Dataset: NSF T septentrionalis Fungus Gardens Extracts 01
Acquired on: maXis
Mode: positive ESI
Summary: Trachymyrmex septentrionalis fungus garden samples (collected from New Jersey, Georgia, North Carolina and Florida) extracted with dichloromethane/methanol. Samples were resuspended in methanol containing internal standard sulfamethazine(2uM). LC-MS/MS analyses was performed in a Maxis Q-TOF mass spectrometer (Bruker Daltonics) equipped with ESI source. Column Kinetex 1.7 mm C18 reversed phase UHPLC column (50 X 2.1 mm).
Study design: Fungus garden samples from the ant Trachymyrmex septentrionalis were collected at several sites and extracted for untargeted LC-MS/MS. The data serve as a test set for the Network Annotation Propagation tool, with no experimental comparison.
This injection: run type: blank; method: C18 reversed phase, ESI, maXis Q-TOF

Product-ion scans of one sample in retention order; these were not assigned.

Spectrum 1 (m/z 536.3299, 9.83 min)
185.0978 11
197.9528 10
207.0291 19
211.0468 10
224.2364 13
225.0417 75
227.0226 20
253.0403 39
253.0664 22
281.2888 12
282.2774 73
299.3002 21
301.0547 12
309.1043 100
310.1027 19
328.1179 13
356.0804 12
364.1762 13
365.1661 98
366.1702 40
376.3595 10
383.1684 13

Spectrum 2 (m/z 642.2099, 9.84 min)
223.0639 21
225.0427 17
237.0797 77
238.0798 14
239.0785 6
266.9986 12
268.9843 6
281.0507 15
285.0096 38
286.0094 7
299.0614 50
300.0626 12
301.0586 6
303.0196 8
341.0201 10
355.0698 100
356.0705 32
357.0706 16
359.0283 27
360.0309 9
361.0252 8
373.0818 6

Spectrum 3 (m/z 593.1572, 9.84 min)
239.0962 48
266.9986 53
268.9799 18
281.0523 21
285.0113 100
286.0073 52
287.0125 15
299.0623 76
300.0612 14
301.0575 12
303.0181 26
326.9712 20
339.0383 9
344.9792 10
355.0685 97
356.0727 41
357.0702 13
373.0816 18
400.9922 14
402.9870 14
418.9916 30
420.0010 21

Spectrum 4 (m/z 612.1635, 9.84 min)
223.0643 20
224.0646 8
225.0439 26
226.0458 17
227.0217 9
239.0938 14
266.9980 10
268.9724 7
268.9969 6
281.0515 26
283.0411 10
285.0098 45
286.0113 14
287.0097 9
299.0606 91
300.0634 9
355.0700 100
356.0743 22
357.0690 22
373.0836 7
418.9889 14
419.9883 6

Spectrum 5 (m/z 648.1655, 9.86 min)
223.0701 24
225.0566 32
227.0393 19
237.0779 30
238.0804 53
239.0800 31
287.0033 24
288.0037 26
300.0645 23
301.0588 52
302.0606 48
303.0560 20
304.0155 23
305.0162 29
343.0170 24
355.0696 44
356.0688 33
357.0704 76
358.0681 82
359.0618 40
362.0267 29
648.1727 100

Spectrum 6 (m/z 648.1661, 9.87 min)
223.0756 25
226.0412 20
237.0808 70
238.0776 50
239.0782 43
271.0088 25
281.0516 23
285.2354 23
286.0139 28
287.0102 34
301.0565 32
343.0193 28
356.0728 38
357.0638 62
358.0774 41
361.0298 32
363.0176 36
431.0847 19
432.3687 24
645.5844 22
646.5735 20
648.1600 100

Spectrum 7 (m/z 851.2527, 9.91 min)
223.0643 11
224.0623 5
239.0884 5
266.9999 4
279.0723 4
281.0523 11
285.0101 11
299.0650 20
341.0138 6
345.9754 5
355.0705 71
356.0688 27
357.0657 7
359.0276 18
360.0257 6
371.1041 17
372.1051 8
373.0850 6
429.0883 15
430.0892 4
808.0034 100
809.0012 18

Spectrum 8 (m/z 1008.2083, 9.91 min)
222.0789 14
223.0612 16
225.0595 11
299.0616 15
355.0684 28
357.0711 13
360.0337 11
371.1055 16
375.0703 15
415.0421 30
416.0372 38
417.0210 29
418.0337 18
418.9993 12
477.0255 14
478.0014 13
490.0535 21
491.0531 27
506.0959 18
508.0828 14
566.0681 11
1008.2043 100

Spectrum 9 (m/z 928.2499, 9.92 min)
223.0639 14
224.0655 11
225.0468 11
280.2625 15
281.0491 11
297.0806 10
299.0621 25
300.0660 10
341.0210 13
355.0711 100
356.0716 24
357.0692 24
358.0623 9
359.0288 24
371.0989 29
372.1010 10
373.0807 8
429.0907 12
431.0846 9
549.4869 9
924.0236 24
924.7661 11

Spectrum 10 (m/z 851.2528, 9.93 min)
239.0983 4
262.1302 3
267.0006 3
281.0490 3
299.0543 6
341.0142 6
355.0706 30
356.0695 8
357.0721 6
359.0237 7
360.0327 6
361.0257 3
371.1031 5
372.1043 7
373.0833 4
430.0898 5
597.4883 3
605.5363 3
808.0016 100
809.0038 17

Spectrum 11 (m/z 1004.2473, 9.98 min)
223.0618 51
225.0433 19
285.0066 23
299.0607 39
341.0149 19
355.0705 100
356.0714 32
357.0562 49
359.0305 77
360.0321 20
400.9795 20
415.0367 100
416.0399 27
417.0327 22
418.9963 29
429.0876 24
431.0798 25
475.0038 31
489.0555 76
490.0562 26
505.0868 19
563.0703 22

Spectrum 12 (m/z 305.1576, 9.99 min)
181.0628 10
189.8756 11
191.8872 6
205.8659 9
212.2316 7
217.8854 7
221.1698 10
252.9005 5
305.1562 100

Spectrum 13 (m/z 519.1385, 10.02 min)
221.0822 5
225.0417 12
227.0367 4
239.0954 10
265.0195 4
266.9996 4
281.0509 36
282.0541 7
283.0382 12
285.0250 3
299.0623 100
300.0597 23
301.0594 20
326.9645 17
327.9648 5
328.9724 3
341.0184 7
343.0003 4
344.9747 30
345.9766 7
346.9756 10
359.0266 8

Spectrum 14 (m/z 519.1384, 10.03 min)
207.0244 4
223.0615 4
225.0425 17
265.0222 5
266.0192 4
281.0517 29
282.0490 4
283.0294 17
284.0269 4
285.0099 6
285.0305 5
299.0605 100
300.0634 22
301.0578 10
302.0686 4
326.9663 9
327.9630 7
344.9746 27
345.9700 3
346.9707 5
359.0293 13
360.0375 3

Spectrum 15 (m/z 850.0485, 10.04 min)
223.0657 5
227.0453 6
266.9995 17
281.0503 7
285.0075 7
299.0644 19
341.0273 8
355.0690 53
356.0723 17
357.0663 14
359.0301 25
360.0357 9
371.1043 7
373.0793 8
375.0941 5
429.0898 8
430.0895 6
431.0832 8
577.5159 5
655.9583 6
808.0027 100
809.0054 28

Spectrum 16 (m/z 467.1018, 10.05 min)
192.9960 10
207.0307 6
225.0454 7
226.0422 8
227.0396 12
229.0125 6
249.1838 5
300.0687 6
301.0754 6
326.9883 6
341.0156 9
342.0163 16
343.0124 8
344.0130 10
344.9958 6
357.0587 5
359.0404 13
361.0272 20
362.0269 13
363.0307 6
401.1258 6
467.1060 100

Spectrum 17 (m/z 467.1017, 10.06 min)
208.0356 5
226.0619 7
227.0378 6
230.0204 5
241.0372 5
247.0393 5
258.1237 5
299.2092 5
300.0575 9
301.0611 5
302.0522 6
326.9884 4
342.1801 5
343.0186 19
345.0102 5
359.0269 6
360.0215 8
361.0249 21
362.0236 17
379.0295 5
401.3237 6
467.1031 100

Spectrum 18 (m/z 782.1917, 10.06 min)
184.0719 17
223.0649 15
225.0423 13
286.0098 12
297.0767 9
299.0612 25
300.0609 23
301.0592 13
302.0535 10
341.0135 12
355.0710 50
356.0679 39
357.0664 37
358.0694 18
359.0310 13
359.0569 10
360.0266 15
361.0298 24
362.0277 12
373.0899 13
431.0819 22
782.1874 100

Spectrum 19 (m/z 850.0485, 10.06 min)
223.0634 8
225.0409 9
268.9740 6
277.2122 4
285.0069 7
299.0613 19
301.0588 4
341.0164 13
342.0155 6
343.0135 6
355.0709 42
356.0703 18
357.0757 7
358.0670 5
359.0290 19
360.0264 5
371.1041 14
373.1021 4
429.0911 7
675.9740 5
807.9994 100
809.0007 14

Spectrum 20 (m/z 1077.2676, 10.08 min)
223.0647 42
281.0525 20
299.0611 41
300.0622 37
341.0108 17
355.0690 100
356.0704 31
371.0965 53
372.0990 16
373.1057 20
400.9867 20
415.0342 30
418.9972 17
429.0876 71
431.0815 17
474.9977 17
489.0544 19
491.0647 27
564.0624 20
565.0677 16
623.0410 16
711.1030 23

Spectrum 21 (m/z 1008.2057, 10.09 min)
299.0589 12
344.9731 5
355.0678 18
356.0692 9
357.0618 27
358.0627 11
359.0317 24
360.0256 8
361.0298 21
371.0966 6
373.1000 9
402.9832 5
415.0371 23
416.0363 10
417.0372 21
418.0353 9
429.0914 8
430.0905 7
431.0914 5
432.0767 7
491.0483 8
1008.2065 100

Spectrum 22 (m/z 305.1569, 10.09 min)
176.8585 28
210.0930 13
215.8838 5
218.8789 9
249.0948 17
253.9026 13
264.1552 11
270.8486 10
277.1394 9
287.1226 9
303.1462 10
305.1575 100

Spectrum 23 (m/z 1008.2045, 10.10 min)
193.0986 10
223.0566 9
300.0624 16
301.0594 13
355.0734 26
356.0739 22
357.0517 20
358.0523 11
359.0265 16
360.0321 13
371.1078 12
372.1019 12
374.0901 8
415.0434 25
416.0333 26
417.0326 32
419.0321 8
431.0825 22
445.1249 10
447.1125 15
490.0580 8
1008.1988 100

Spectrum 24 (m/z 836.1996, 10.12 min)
223.0618 24
225.0510 21
299.0646 25
300.0635 18
326.9687 21
341.0188 25
344.9825 18
355.0729 100
356.0771 36
371.1064 17
372.1050 24
400.9844 29
402.9869 19
415.0485 41
418.9963 19
420.0008 26
474.9992 45
476.0051 48
503.1045 22
756.8467 21
808.0185 17
808.9988 23

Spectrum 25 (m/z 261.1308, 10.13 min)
184.1005 11
192.8704 6
201.2076 13
219.0887 8
235.8950 6
259.1151 12
261.1322 100

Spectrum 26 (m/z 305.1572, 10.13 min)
185.8851 5
191.8888 11
194.0232 8
205.1761 11
305.1562 100

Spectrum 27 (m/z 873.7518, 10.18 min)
251.2323 38
279.2281 23
297.2563 18
356.0839 16
385.3574 16
575.4981 21
577.5225 49
591.4957 40
592.5120 24
593.5109 26
597.2706 23
617.5157 100
618.5132 55
619.5070 17
635.3317 18
869.7023 22
870.7202 23
871.1852 25
871.5401 19
871.7285 22
872.1964 26
873.7465 19

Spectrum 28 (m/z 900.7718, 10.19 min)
184.1438 9
251.2362 11
252.2386 16
261.2199 12
265.2507 16
279.2374 15
297.2441 10
339.2885 22
577.5281 10
600.5110 11
601.5162 16
603.4521 9
603.5383 20
604.5369 22
617.5177 100
618.5160 65
619.5280 15
713.5509 10
896.7357 50
897.7433 88
898.7425 58
900.7672 13

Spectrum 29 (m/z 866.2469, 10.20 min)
223.0608 29
227.0248 10
237.0796 37
239.0799 14
299.0646 34
300.0617 11
341.0117 12
353.0612 11
355.0678 100
356.0751 13
357.0717 13
359.0244 45
361.0273 11
371.1008 10
373.0854 14
415.0369 10
419.9987 16
429.0848 27
445.1153 12
447.1014 10
451.4355 11
591.4868 10

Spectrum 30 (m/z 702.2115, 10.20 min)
171.1162 16
221.0932 21
223.0611 24
225.0511 24
227.0835 22
242.0620 17
295.1089 17
299.0612 80
300.0598 25
301.0541 21
303.0277 18
341.0130 57
355.0742 100
356.0711 29
356.0996 18
357.0624 41
359.0250 41
360.0221 30
373.0779 24
447.0828 18
605.5530 21
651.6854 17

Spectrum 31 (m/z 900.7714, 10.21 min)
183.1377 24
243.2103 11
251.2370 22
261.2227 16
265.2547 13
279.2317 35
339.2887 31
340.2954 16
354.2819 14
433.3741 11
589.2499 12
599.5220 12
601.7734 11
603.5312 40
604.5354 26
617.5122 86
618.5152 100
619.5157 36
896.7351 87
897.5909 12
897.7495 86
898.7504 65

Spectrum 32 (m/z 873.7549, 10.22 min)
183.1435 19
225.0435 15
233.2224 20
241.1998 14
243.2035 16
279.2348 16
285.1695 14
339.2969 15
577.5195 69
591.5027 61
592.5125 16
593.2747 15
593.4998 16
617.5114 100
618.5231 17
619.5296 21
869.7203 15
870.7098 35
871.1943 17
871.6597 31
871.7398 25
872.2164 22

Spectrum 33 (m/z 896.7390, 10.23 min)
247.2381 7
251.2366 10
320.2274 14
437.1233 5
502.4404 5
576.5095 9
577.5193 16
578.5113 10
601.5158 11
602.5218 8
603.5344 23
613.4821 14
614.4874 6
617.5143 50
618.5309 6
621.5327 6
639.4963 13
641.5126 6
893.7127 25
893.7615 7
894.7168 22
896.7369 100

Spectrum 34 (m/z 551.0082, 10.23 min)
222.8147 25
239.1875 41
269.1877 39
272.9750 36
303.0228 22
355.0663 60
356.0665 60
373.0922 60
432.4625 41
462.9979 56
491.4418 44
513.3447 46
545.9388 44
548.4792 100
548.5237 32
549.3394 65

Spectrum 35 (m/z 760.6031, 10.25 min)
185.0825 25
221.0836 23
236.1502 21
361.0173 21
419.0103 23
442.3673 21
498.3864 22
499.3907 27
500.3950 81
502.4085 87
517.2845 22
575.4930 33
631.5142 21
672.5127 26
673.5262 100
674.5374 47
686.5678 39
687.5622 23
748.5361 28
757.6566 21
757.7345 25
760.6030 82

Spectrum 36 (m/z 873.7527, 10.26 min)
183.1407 19
184.0755 21
239.2383 21
251.2392 27
265.2516 17
279.2278 44
297.2400 20
339.2876 22
340.2943 18
575.5060 19
576.5137 15
577.5203 78
578.5214 46
579.5201 27
591.4894 56
617.5143 100
618.5082 36
869.7264 17
870.7313 27
871.5800 18
871.6599 20
872.1852 16

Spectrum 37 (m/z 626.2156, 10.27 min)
223.0633 31
225.0444 18
227.0194 10
267.0004 16
268.9801 7
281.0505 20
285.0083 39
286.0091 11
297.0827 9
299.0605 72
300.0580 19
303.0213 10
341.0152 9
342.0196 10
355.0686 100
356.0702 35
357.0652 12
358.0692 6
359.0289 27
360.0310 16
371.0997 9
373.0878 7

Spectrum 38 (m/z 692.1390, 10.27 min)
223.0666 11
225.0423 14
226.0551 7
227.0390 5
227.0576 6
268.9917 7
281.0497 9
299.0609 14
300.0628 8
301.0599 14
355.0713 5
356.0688 7
357.0709 13
358.0619 6
360.0289 5
360.0589 5
431.0806 6
575.4986 7
576.5072 9
577.5068 11
631.1572 6
692.1350 100

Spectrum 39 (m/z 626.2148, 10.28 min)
207.0326 8
223.0642 36
224.0625 7
225.0417 28
227.0193 7
266.9992 16
281.0504 20
285.0091 41
286.0078 12
287.0063 9
299.0603 71
300.0635 20
301.0580 6
303.0218 9
341.0175 14
355.0695 100
356.0706 24
357.0671 15
359.0288 25
360.0246 9
371.1025 7
373.0800 6

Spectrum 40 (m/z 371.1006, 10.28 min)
201.9646 11
210.0061 7
240.9553 8
243.0151 12
250.9712 26
251.9624 9
257.9510 8
267.0020 80
267.9951 8
268.9804 28
281.0506 15
283.0408 16
285.0098 100
286.0092 16
286.9979 11
299.0625 32
301.0658 17
303.0192 10
304.0197 10
316.1062 6
356.0783 9
358.0421 12

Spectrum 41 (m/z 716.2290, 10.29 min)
223.0639 11
225.0423 17
237.0783 60
238.0790 11
239.0924 8
267.0007 8
281.0508 10
285.0078 28
299.0616 41
300.0620 7
341.0169 24
342.0176 9
355.0702 100
356.0707 35
357.0668 19
359.0277 65
360.0268 17
361.0278 14
371.1005 9
373.0798 8
429.0905 19
430.0873 9

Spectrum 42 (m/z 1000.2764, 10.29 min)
223.0622 18
225.0486 5
281.0466 7
285.0114 9
297.0813 6
299.0616 38
300.0656 5
301.0577 7
355.0703 100
356.0717 40
357.0692 25
358.0667 9
359.0284 22
360.0262 7
371.0986 35
372.0992 9
373.0960 15
429.0900 38
430.0878 13
431.0858 13
445.1178 11
446.1194 5

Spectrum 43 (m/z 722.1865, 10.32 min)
223.0628 16
237.0788 62
238.0801 42
239.0773 37
287.0085 25
299.0676 29
300.0601 18
301.0588 32
302.0614 18
343.0159 17
344.0156 19
355.0721 39
356.0714 78
357.0683 95
358.0674 66
359.0302 43
359.0638 26
360.0298 27
361.0249 54
362.0268 37
373.0953 18
722.1847 100

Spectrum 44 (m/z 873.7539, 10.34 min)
183.1361 16
193.1506 14
231.2129 13
255.1599 15
277.2142 29
279.2316 42
577.5213 57
578.5203 48
591.4922 18
592.2711 15
592.5074 17
593.2764 21
603.5344 19
617.5171 100
618.5201 33
619.5115 16
821.9063 12
869.7256 12
870.7399 35
871.5701 15
871.6404 23
871.7153 35

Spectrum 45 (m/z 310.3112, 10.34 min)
209.0818 24
228.2326 100
285.0468 21

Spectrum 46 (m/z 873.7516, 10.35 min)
183.1387 24
265.2555 19
277.2148 42
279.2273 51
454.3201 13
575.4991 16
577.5275 74
578.5247 31
589.5048 14
591.4981 79
592.4893 27
593.2848 22
599.5066 16
617.5091 100
618.5179 59
619.5215 18
869.7234 25
870.7288 55
871.5780 24
871.6527 25
871.7230 28
872.2155 15

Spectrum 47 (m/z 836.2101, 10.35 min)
223.0586 28
224.0743 27
239.0995 44
285.0143 42
299.0579 32
300.0575 20
355.0685 100
356.0729 33
357.0690 28
359.0293 72
371.0987 49
377.2662 18
415.0316 47
418.9922 20
419.9946 28
429.0861 24
475.0056 44
476.0022 42
489.0529 28
490.0576 32
563.0715 28
807.9980 21

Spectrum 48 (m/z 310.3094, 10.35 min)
228.2284 97
229.2304 100
230.0790 37
232.1597 36
238.9893 27
251.1206 54
254.2448 40
308.1936 43

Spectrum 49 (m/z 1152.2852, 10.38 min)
223.0626 32
299.0602 30
355.0696 100
356.0693 47
359.0324 19
371.1014 59
372.1025 18
373.0954 18
400.9851 16
415.0349 44
429.0855 40
430.0902 21
431.0848 18
445.1234 22
477.0005 17
489.0555 41
491.0468 18
505.0834 20
549.0313 18
563.0733 27
565.0724 18
637.0882 19

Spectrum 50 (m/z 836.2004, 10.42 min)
225.0409 20
239.0923 13
299.0579 35
300.0594 14
303.0224 12
341.0138 14
355.0729 100
356.0675 31
357.0694 15
359.0268 54
402.9745 14
415.0435 24
418.9989 40
429.0883 23
475.0081 91
476.0038 16
477.0078 19
489.0580 28
490.0487 26
493.0161 22
563.0759 18
807.9984 15

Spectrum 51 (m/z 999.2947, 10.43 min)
223.0623 13
281.0489 13
285.0072 17
299.0677 31
301.0602 24
341.0265 19
355.0712 100
356.0699 59
357.0641 31
359.0285 50
360.0265 22
371.1048 73
372.0974 28
373.0643 12
373.0888 11
374.1096 14
375.0747 14
375.0993 13
415.0347 31
429.0887 65
430.0913 24
431.0832 20

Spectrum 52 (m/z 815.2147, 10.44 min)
221.0835 7
225.0428 16
239.0930 27
240.0959 7
266.9985 10
267.9971 5
281.0498 17
285.0075 17
299.0604 45
300.0595 13
301.0596 10
303.0236 5
341.0163 12
342.0234 5
355.0706 100
356.0695 25
357.0676 15
359.0262 26
360.0321 6
415.0349 16
417.0349 6
419.0038 5

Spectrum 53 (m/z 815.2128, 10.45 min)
221.0848 22
225.0406 23
239.0935 47
240.0968 12
266.9973 10
281.0486 17
285.0099 33
299.0614 71
300.0621 20
341.0179 13
342.0204 8
344.9756 12
355.0696 100
356.0707 41
357.0683 12
359.0280 35
360.0284 9
373.0806 8
415.0371 16
416.0358 11
418.9914 13
429.0834 6

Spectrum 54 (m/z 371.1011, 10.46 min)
239.1231 6
265.0089 6
266.9996 43
268.9809 33
270.9529 5
279.9683 7
281.0504 21
282.0477 11
283.0225 8
283.8426 7
284.0292 8
285.0094 100
286.0043 22
287.0142 6
299.0621 44
300.0644 6
301.0587 9
303.0113 14
306.9723 9
323.0018 6
355.0909 7
369.4179 6

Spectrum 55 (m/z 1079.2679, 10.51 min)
299.0630 44
300.0648 15
355.0708 100
356.0707 48
357.0656 79
358.0676 29
359.0303 33
359.0641 17
360.0247 20
361.0246 22
371.0997 42
372.0991 27
373.0961 25
415.0392 30
416.0335 15
429.0869 31
430.0903 29
431.0848 35
432.0872 15
445.1181 17
1077.2616 22
1079.2638 22

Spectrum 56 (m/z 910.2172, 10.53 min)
239.0942 17
299.0615 58
355.0709 100
356.0710 44
357.0699 20
359.0290 43
400.9883 15
415.0354 64
416.0352 16
417.0390 25
418.9991 23
429.0905 50
430.0947 15
431.0765 15
460.9474 29
475.0034 42
476.0074 27
476.9992 31
489.0613 40
493.0096 16
549.0273 17
563.0838 25

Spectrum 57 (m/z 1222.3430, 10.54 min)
239.0933 10
281.0505 10
285.0071 12
299.0611 39
300.0600 14
301.0591 11
355.0704 100
356.0681 43
357.0696 31
358.0676 11
359.0288 30
360.0282 9
371.1030 66
372.0995 29
373.0914 19
429.0879 65
430.0874 21
431.0920 13
445.1220 43
446.1223 12
447.1143 11
503.1087 13

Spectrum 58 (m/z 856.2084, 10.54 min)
223.0634 19
239.0965 18
240.0961 17
268.9898 17
285.0136 19
286.0143 22
299.0640 53
301.0667 22
343.0164 22
355.0679 76
356.0729 33
357.0648 81
358.0739 18
359.0269 41
359.0636 34
360.0301 27
361.0259 34
430.0876 17
431.0786 21
448.1196 18
597.4888 19
856.2094 100

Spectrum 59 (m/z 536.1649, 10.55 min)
223.0627 7
225.0449 10
239.0989 4
281.0517 56
281.2930 9
282.0458 11
282.2808 18
283.0458 11
285.0081 4
299.0618 100
299.3065 9
300.0644 26
301.0614 11
326.9674 8
328.9598 5
341.0162 7
344.9773 26
345.9809 6
359.0262 8
360.0322 6
415.0394 18
416.0433 4

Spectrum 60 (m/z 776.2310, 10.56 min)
223.0636 30
224.0622 12
225.0509 19
281.0504 23
285.0058 14
297.0722 12
298.0809 14
299.0642 35
305.0171 12
355.0732 100
356.0710 60
359.0280 43
371.1002 24
373.0760 16
405.2166 13
429.0887 33
430.0893 12
494.4969 21
693.8696 12
693.9916 38
773.6271 13
773.6894 13

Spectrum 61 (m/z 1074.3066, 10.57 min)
281.0531 13
285.0112 13
299.0609 39
300.0613 12
301.0595 8
355.0697 100
356.0685 37
357.0647 28
359.0306 26
360.0297 22
361.0255 11
371.1040 49
372.1025 24
373.0793 11
373.0995 11
415.0387 8
429.0900 55
430.0865 20
445.1238 14
446.1231 11
447.1130 8
505.1024 7

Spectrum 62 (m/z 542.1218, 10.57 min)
225.0414 3
228.0416 2
281.0514 4
282.0600 3
283.0456 5
284.0532 5
285.0397 3
299.0630 9
300.0618 9
301.0585 19
302.0600 10
303.0564 10
304.0548 2
345.9814 3
346.9766 4
347.9720 3
348.9713 4
361.0266 3
363.0163 2
418.0392 3
419.0265 2
542.1216 100

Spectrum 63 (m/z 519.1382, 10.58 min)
225.0420 9
239.0924 12
265.0248 4
267.0019 6
281.0507 37
282.0528 8
283.0330 9
284.0302 5
285.0110 4
299.0616 100
300.0618 30
301.0601 19
326.9654 18
327.9657 7
344.9755 29
345.9752 11
346.9737 4
359.0276 13
361.0233 3
362.9883 6
415.0314 6
